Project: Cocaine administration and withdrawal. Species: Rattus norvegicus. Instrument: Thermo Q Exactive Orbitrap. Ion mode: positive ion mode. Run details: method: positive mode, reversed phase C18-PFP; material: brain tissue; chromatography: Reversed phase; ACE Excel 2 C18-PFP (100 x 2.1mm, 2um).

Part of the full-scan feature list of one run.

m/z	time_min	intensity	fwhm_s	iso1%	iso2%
612.0	5.60	1.1e5	2	-	-
333.2	5.60	9.6e4	2	31	-
611.1	5.60	6.9e4	3	-	-
532.3	5.60	5.7e4	2	-	-
505.3	5.60	4.1e4	17	-	-
702.2	5.60	3.7e4	2	-	-
387.2	5.60	3.5e4	4	-	-
435.4	5.60	3.4e4	8	-	-
692.0	5.60	3.1e4	7	-	-
612.4	5.61	1.3e5	3	61	-
434.4	5.61	6.1e4	2	-	-
449.5	5.61	5.0e4	3	-	-
865.3	5.61	4.6e4	3	-	-
909.6	5.61	4.2e4	2	-	-
690.6	5.61	3.3e4	3	-	-
360.2	5.61	1.3e5	2	-	-
365.3	5.61	1.1e5	3	-	-
366.4	5.61	4.9e4	3	-	-
364.2	5.61	4.4e4	2	-	-
537.5	5.61	3.0e4	3	-	-
455.5	5.62	1.0e5	5	-	-
160.4	5.62	6.2e4	4	-	-
887.4	5.62	6.2e4	2	-	-
905.8	5.62	5.6e4	1	-	-
271.4	5.62	4.1e4	3	-	-
570.4	5.62	4.0e4	3	-	-
697.4	5.62	3.9e4	5	-	-
495.4	5.62	3.7e4	6	-	-
576.6	5.62	3.5e4	4	-	-
560.4	5.62	3.5e4	3	-	-
202.1	5.62	3.3e4	4	-	-
484.4	5.63	5.3e4	3	-	-
439.3	5.63	5.1e4	4	46	-
864.7	5.63	4.2e4	8	-	-
350.2	5.63	3.2e4	4	-	-
485.4	5.63	3.1e4	4	-	-
199.0	5.63	1.0e5	3	-	-
256.4	5.63	7.8e4	2	-	-
397.5	5.63	6.8e4	4	-	-
887.7	5.63	3.7e4	4	-	-
781.7	5.64	7.9e4	2	-	-
782.6	5.64	7.1e4	1	52	-
385.4	5.64	4.8e4	3	-	-
716.6	5.64	3.4e4	4	-	-
876.6	5.64	3.1e4	9	74	-
167.2	5.65	1.5e5	18	13	-
345.1	5.65	8.9e4	3	-	-
341.1	5.65	7.9e4	2	-	-
640.3	5.65	6.8e4	6	-	-
906.1	5.65	5.9e4	3	-	-
382.4	5.65	5.9e4	5	-	-
344.2	5.65	5.7e4	5	-	-
567.2	5.65	4.5e4	3	57	-
383.3	5.65	4.2e4	3	-	-
203.2	5.65	4.1e4	7	-	-
888.6	5.65	3.9e4	8	60	-
118.2	5.65	3.3e4	10	-	-
565.2	5.65	9.6e4	2	42	-
553.0	5.65	6.1e4	3	38	-
881.1	5.65	5.6e4	8	-	-
880.1	5.65	5.2e4	7	-	-
602.0	5.65	4.0e4	4	-	-
882.9	5.65	4.0e4	4	-	-
311.4	5.65	3.9e4	2	-	-
569.4	5.65	3.9e4	3	-	-
467.3	5.65	3.6e4	8	-	-
627.7	5.65	3.6e4	3	-	-
753.3	5.65	3.3e4	4	-	-
483.5	5.65	3.2e4	5	-	-
255.2	5.66	9.8e4	2	-	-
563.3	5.66	9.2e4	3	-	-
343.1	5.66	7.1e4	4	-	-
564.4	5.66	5.9e4	2	-	-
299.3	5.66	5.8e4	3	-	-
277.4	5.66	5.7e4	3	-	-
593.7	5.66	5.5e4	4	-	-
547.3	5.66	5.4e4	2	45	-
765.5	5.66	4.0e4	2	-	-
602.6	5.66	3.8e4	3	-	-
705.7	5.66	3.7e4	7	-	-
475.4	5.66	3.5e4	4	-	-
592.6	5.66	3.4e4	4	-	-
529.5	5.66	3.3e4	4	-	-
751.8	5.66	3.2e4	9	-	-
816.4	5.66	3.2e4	8	-	-
875.8	5.66	3.2e4	3	-	-
720.6	5.66	3.0e4	12	-	-
738.1	5.67	6.5e4	2	-	-
562.4	5.67	5.6e4	6	-	-
695.4	5.67	5.1e4	5	-	-
680.5	5.67	4.3e4	2	-	-
758.6	5.67	4.3e4	7	-	-
766.3	5.67	4.0e4	3	-	-
603.5	5.67	3.6e4	7	-	-
639.4	5.67	3.6e4	5	-	-
849.6	5.67	3.5e4	4	-	-
627.1	5.67	3.3e4	6	-	-
648.5	5.67	8.5e4	2	-	-
613.3	5.67	7.5e4	3	-	-
633.5	5.67	5.9e4	2	-	-
735.4	5.67	5.7e4	2	-	-
681.6	5.67	5.6e4	3	-	-
903.2	5.67	4.5e4	3	-	-
907.1	5.67	3.6e4	6	-	-
721.6	5.67	3.4e4	6	-	-
883.4	5.67	3.3e4	3	-	-
687.6	5.67	3.2e4	10	-	-
495.9	5.67	3.1e4	3	-	-
331.2	5.68	1.4e5	2	-	-
682.7	5.68	1.4e5	2	44	25
656.6	5.68	9.5e4	2	64	-
911.6	5.68	5.3e4	2	-	-
655.6	5.68	5.2e4	4	-	-
681.3	5.68	4.8e4	4	-	-
391.3	5.68	4.3e4	3	-	-
949.3	5.68	3.8e4	5	-	-
759.6	5.68	3.7e4	5	-	-
937.4	5.68	3.2e4	6	-	-
863.7	5.68	3.1e4	7	-	-
663.1	5.69	9.8e4	4	-	-
607.8	5.69	8.1e4	3	-	-
905.5	5.69	6.3e4	8	-	-
287.3	5.69	5.5e4	3	-	-
647.2	5.69	5.1e4	3	-	-
432.4	5.69	3.9e4	7	-	-
413.4	5.69	3.8e4	9	-	-
540.3	5.69	3.3e4	5	-	-
298.6	5.69	3.2e4	2	-	-
630.3	5.69	3.1e4	4	-	-
361.3	5.69	1.1e5	2	33	-
663.7	5.69	8.1e4	2	-	-
940.8	5.69	6.5e4	3	-	-
363.3	5.69	6.5e4	6	-	-
656.3	5.69	6.0e4	2	-	-
887.5	5.69	5.7e4	9	-	-
704.8	5.69	5.6e4	6	-	-
661.8	5.69	5.1e4	3	-	-
908.0	5.69	4.5e4	2	-	-
659.6	5.69	4.1e4	6	-	-
313.3	5.69	3.8e4	14	-	-
902.1	5.69	3.5e4	4	-	-
951.4	5.69	3.5e4	3	-	-
711.3	5.69	3.5e4	4	-	-
476.3	5.69	3.4e4	6	-	-
692.1	5.69	3.2e4	14	-	-
199.0	5.70	8.9e4	2	-	-
709.9	5.70	5.0e4	3	-	-
886.6	5.70	4.8e4	7	-	-
407.4	5.70	4.1e4	3	-	-
718.1	5.70	4.1e4	3	-	-
423.5	5.70	4.1e4	4	-	-
723.6	5.70	3.2e4	3	-	-
794.2	5.70	3.2e4	5	-	-
784.3	5.70	6.7e4	2	70	-
729.7	5.70	5.6e4	3	-	-
160.4	5.70	5.4e4	5	-	-
471.5	5.70	3.4e4	5	-	-
339.4	5.71	1.4e5	2	25	-
728.4	5.71	8.5e4	2	-	-
879.7	5.71	5.5e4	6	-	-
617.8	5.71	5.4e4	4	-	-
730.3	5.71	3.8e4	5	-	-
783.2	5.71	3.5e4	4	-	-
337.3	5.72	1.1e5	4	30	-
709.0	5.72	8.7e4	2	-	-
693.0	5.72	5.6e4	2	59	-
719.3	5.72	4.9e4	4	-	-
725.4	5.72	4.5e4	2	38	-
454.3	5.72	3.8e4	3	-	-
661.3	5.72	3.6e4	1	-	-
452.4	5.72	3.6e4	4	-	-
968.4	5.72	3.5e4	3	53	-
712.6	5.72	3.2e4	3	-	-
560.2	5.72	3.1e4	3	-	-
747.5	5.72	3.1e4	2	-	-
623.5	5.72	3.1e4	4	-	-
546.4	5.72	1.1e5	2	48	-
524.5	5.72	6.6e4	2	-	-
909.4	5.72	6.5e4	8	-	-
616.5	5.72	6.4e4	3	-	-
717.3	5.72	4.6e4	6	-	-
664.2	5.72	4.3e4	5	-	-
516.1	5.72	3.3e4	3	-	-
707.5	5.73	8.0e4	5	-	-
615.3	5.73	6.9e4	3	-	-
665.2	5.73	6.8e4	4	-	-
862.8	5.73	6.6e4	2	-	-
904.9	5.73	6.4e4	13	-	-
362.2	5.73	6.2e4	2	-	-
387.3	5.73	5.8e4	2	-	-
879.2	5.73	5.5e4	3	-	-
616.2	5.73	5.1e4	5	-	-
323.4	5.73	5.0e4	2	-	-
648.9	5.73	4.9e4	3	-	-
722.4	5.73	4.8e4	5	-	-
315.1	5.73	4.7e4	3	-	-
714.9	5.73	4.4e4	5	-	-
611.5	5.73	4.1e4	7	-	-
696.4	5.73	4.0e4	2	-	-
490.4	5.73	3.9e4	3	-	-
